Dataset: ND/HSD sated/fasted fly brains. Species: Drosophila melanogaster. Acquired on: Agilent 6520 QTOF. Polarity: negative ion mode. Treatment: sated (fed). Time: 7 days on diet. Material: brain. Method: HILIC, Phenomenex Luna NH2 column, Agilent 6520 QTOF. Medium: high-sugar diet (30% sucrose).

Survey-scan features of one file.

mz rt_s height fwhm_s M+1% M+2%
399.861 1448 1.4e3 25 - -
554.816 1448 1.3e3 56 - -
198.953 1448 1.1e3 16 - -
271.880 1448 9.3e2 11 - -
254.956 1449 1.0e3 19 - -
296.881 1449 7.5e2 14 - -
287.911 1450 9.2e2 21 - -
312.981 1450 7.6e2 6 - -
408.870 1450 7.4e2 9 - -
356.847 1450 6.7e2 38 - -
340.892 1451 6.5e2 38 - -
371.868 1452 1.5e3 51 - -
681.793 1452 9.6e2 92 - -
478.838 1452 7.8e2 30 - -
735.768 1452 7.1e2 52 - -
655.792 1453 1.2e3 135 - -
432.831 1453 1.0e3 72 - -
400.862 1453 7.4e2 53 - -
699.784 1453 6.6e2 5 - -
595.792 1454 9.1e2 6 - -
275.882 1454 8.8e2 55 - -
168.963 1454 8.2e2 66 - -
175.955 1454 7.7e2 55 - -
138.940 1455 1.8e3 16 - -
212.914 1456 1.2e3 20 - -
373.863 1456 7.1e2 29 - -
682.789 1457 1.4e3 98 - -
195.938 1457 6.9e2 16 - -
356.990 1457 6.8e2 8 - -
196.909 1458 1.7e3 29 - -
339.897 1458 1.4e3 161 - -
255.232 1458 1.2e3 13 - -
502.838 1458 1.0e3 11 - -
759.764 1458 8.9e2 14 - -
699.798 1458 7.7e2 23 - -
561.812 1458 7.6e2 29 - -
248.971 1458 6.8e2 23 - -
337.058 1459 7.5e2 15 - -
674.788 1459 7.0e2 20 - -
596.814 1460 1.6e3 31 - -
176.981 1460 9.2e2 16 - -
452.822 1460 7.6e2 33 - -
708.775 1460 6.5e2 61 - -
287.912 1461 9.7e2 14 - -
621.824 1461 8.8e2 73 - -
253.022 1461 6.9e2 10 - -
762.765 1461 6.8e2 10 - -
435.081 1461 6.8e2 40 - -
356.843 1461 6.6e2 6 - -
138.938 1462 1.9e3 261 - -
399.863 1462 1.7e3 31 - -
1000.923 1462 1.1e3 118 - -
604.814 1462 8.9e2 41 - -
672.751 1462 7.9e2 41 - -
544.844 1462 7.6e2 102 - -
253.019 1462 7.3e2 9 - -
260.916 1463 1.5e3 9 - -
283.264 1463 6.7e2 41 - -
550.768 1464 8.8e2 68 - -
581.812 1465 8.6e2 24 - -
492.796 1465 7.2e2 14 - -
413.873 1466 1.6e3 15 - -
330.906 1466 1.5e3 7 - -
285.050 1466 8.2e2 17 - -
317.890 1466 6.8e2 15 - -
271.876 1466 6.3e2 8 - -
212.912 1467 1.3e3 26 - -
379.909 1467 1.1e3 43 - -
431.829 1467 9.4e2 9 - -
276.930 1467 8.5e2 17 - -
208.068 1467 7.5e2 14 - -
337.064 1467 7.1e2 7 - -
502.837 1468 1.1e3 97 - -
254.954 1468 9.8e2 16 - -
967.998 1468 8.3e2 23 - -
459.829 1468 6.6e2 34 - -
141.016 1469 1.1e3 20 - -
595.802 1469 1.1e3 23 - -
630.797 1469 1.0e3 73 - -
330.846 1469 9.9e2 32 - -
364.892 1469 9.4e2 15 - -
742.756 1469 7.6e2 59 - -
211.916 1469 7.5e2 32 - -
1030.013 1470 9.2e2 84 - -
215.911 1470 7.1e2 14 - -
623.820 1470 6.6e2 63 - -
415.874 1471 1.8e3 168 - -
276.879 1471 9.2e2 25 - -
313.904 1471 7.6e2 11 - -
314.891 1472 1.4e3 25 - -
186.978 1472 1.2e3 8 - -
640.782 1472 1.1e3 146 40 -
152.932 1472 9.4e2 67 - -
516.801 1472 9.3e2 19 - -
613.781 1472 7.4e2 20 - -
254.906 1473 1.8e3 161 - -
374.857 1473 1.3e3 7 - -
658.790 1473 1.0e3 137 - -
176.976 1473 8.3e2 10 - -
408.822 1473 6.6e2 11 - -
176.931 1474 1.8e3 42 - -
390.865 1474 1.6e3 74 - -
253.022 1474 7.9e2 7 - -
340.896 1474 7.2e2 10 - -
356.852 1474 7.1e2 18 - -
212.915 1475 1.2e3 8 - -
313.898 1475 1.0e3 42 - -
271.881 1475 6.4e2 19 - -
332.885 1476 8.2e2 14 - -
319.890 1476 8.2e2 8 - -
551.807 1476 7.4e2 20 - -
452.827 1476 6.9e2 64 - -
171.139 1476 6.6e2 81 - -
174.058 1476 6.5e2 12 - -
364.889 1477 1.3e3 100 - -
379.904 1477 9.1e2 7 - -
343.995 1477 8.7e2 36 - -
374.853 1479 1.5e3 50 - -
760.767 1479 1.4e3 266 - -
354.856 1480 1.5e3 66 - -
116.999 1480 8.2e2 10 - -
348.856 1480 7.9e2 22 - -
285.049 1480 7.1e2 8 - -
708.768 1480 7.0e2 22 - -
356.994 1480 6.8e2 46 - -
597.820 1480 6.3e2 5 - -
314.897 1481 1.2e3 13 - -
255.233 1481 1.2e3 38 - -
254.957 1481 9.9e2 15 - -
198.953 1481 8.5e2 14 - -
516.809 1482 8.5e2 13 - -
253.019 1482 7.6e2 24 - -
699.788 1482 7.3e2 10 - -
306.077 1483 7.1e2 11 - -
362.898 1483 6.4e2 16 - -
596.806 1484 1.5e3 12 - -
736.772 1484 7.1e2 20 - -
595.792 1485 1.1e3 24 - -
296.884 1486 6.4e2 11 - -
399.864 1487 1.4e3 18 - -
759.770 1487 1.1e3 66 - -
198.956 1487 9.4e2 21 - -
580.814 1488 2.1e3 338 37 -
337.061 1488 7.3e2 30 - -
233.060 1489 7.8e2 6 - -
726.787 1489 7.3e2 81 - -
551.819 1489 7.1e2 6 - -
560.806 1490 1.5e3 80 - -
613.792 1490 7.5e2 17 - -
516.820 1490 7.0e2 9 - -
236.914 1490 6.9e2 17 - -
176.930 1491 1.6e3 13 - -
478.836 1491 9.0e2 66 - -
350.855 1491 6.4e2 18 - -
186.975 1492 1.7e3 86 - -
314.894 1492 1.3e3 19 - -
150.939 1492 1.2e3 25 - -
337.065 1492 7.5e2 8 - -
1030.019 1493 7.2e2 21 - -
516.808 1494 9.3e2 6 - -
597.810 1494 7.4e2 16 - -
682.789 1495 1.4e3 29 - -
276.929 1495 1.1e3 34 - -
285.051 1495 9.2e2 23 - -
622.821 1496 1.2e3 131 - -
235.920 1496 9.5e2 37 - -
699.793 1496 7.9e2 45 - -
348.856 1496 7.2e2 7 - -
340.893 1496 7.0e2 7 - -
399.859 1497 1.3e3 11 - -
366.887 1497 7.2e2 54 - -
356.847 1498 8.0e2 37 - -
521.848 1498 7.3e2 14 - -
254.956 1499 9.9e2 10 - -
252.921 1500 1.2e3 9 - -
134.973 1500 1.1e3 8 - -
581.812 1500 7.8e2 23 - -
381.904 1500 7.6e2 94 - -
431.829 1500 7.1e2 6 - -
956.975 1501 1.0e3 314 - -
544.847 1501 7.5e2 29 - -
348.853 1501 7.4e2 14 - -
698.750 1501 7.4e2 15 - -
332.890 1502 1.2e3 9 - -
287.913 1502 1.0e3 14 - -
295.887 1502 8.0e2 63 - -
176.976 1502 7.9e2 9 - -
762.769 1502 7.2e2 21 - -
343.998 1502 6.9e2 29 - -
211.917 1502 6.5e2 9 - -
216.914 1502 6.4e2 15 - -
378.991 1503 9.7e2 34 - -
458.827 1504 2.0e3 26 - -
196.907 1504 1.7e3 42 - -
198.954 1504 1.1e3 19 - -
254.953 1504 9.8e2 10 - -
271.877 1504 8.6e2 13 - -
684.787 1505 7.8e2 41 - -
655.793 1506 1.2e3 73 - -
734.769 1506 1.1e3 208 - -
